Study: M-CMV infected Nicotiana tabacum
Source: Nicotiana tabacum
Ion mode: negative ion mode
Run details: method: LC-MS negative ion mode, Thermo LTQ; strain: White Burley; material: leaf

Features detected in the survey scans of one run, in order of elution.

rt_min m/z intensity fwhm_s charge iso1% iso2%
2.44 370.3 1.1e3 2 - - -
2.44 493.3 2.7e3 2 1 38 -
2.44 431.2 2.6e3 2 - - -
2.44 221.1 2.1e3 2 - - -
2.44 246.2 2.0e3 2 - - -
2.44 307.1 1.8e3 2 1 31 -
2.44 436.3 1.3e3 4 - - -
2.44 468.4 1.1e3 3 - - -
2.46 819.2 5.7e3 2 1 49 -
2.46 263.2 2.9e3 2 - - -
2.46 690.4 1.6e3 4 1 48 -
2.46 264.3 1.1e3 9 - - -
2.46 486.3 1.0e3 2 - - -
2.46 528.6 9.0e2 3 - - -
2.47 344.2 5.8e3 2 1 17 -
2.47 367.2 3.1e3 2 - - -
2.47 403.2 2.5e3 2 - - -
2.47 320.9 2.2e3 2 - - -
2.47 277.1 1.7e3 3 - - -
2.47 537.2 1.2e3 4 - - -
2.47 404.2 1.1e3 3 - - -
2.47 335.1 1.1e3 3 - - -
2.47 718.4 9.6e2 2 - - -
2.48 235.0 2.5e3 2 - - -
2.48 509.3 2.1e3 2 1 33 -
2.48 443.0 1.5e3 3 - - -
2.48 547.0 1.1e3 3 - - -
2.48 533.3 1.1e3 2 1 48 -
2.48 399.2 1.0e3 5 - - -
2.48 257.2 3.3e3 2 - - -
2.48 361.3 2.4e3 3 - - -
2.48 236.2 1.7e3 4 - - -
2.48 314.4 1.4e3 4 - - -
2.48 518.1 1.3e3 2 - - -
2.48 707.4 1.2e3 3 - - -
2.49 265.2 1.2e3 5 - - -
2.49 603.4 1.1e3 4 - - -
2.50 349.2 5.3e3 2 - - -
2.50 417.3 2.2e3 3 - - -
2.50 353.3 2.0e3 1 - - -
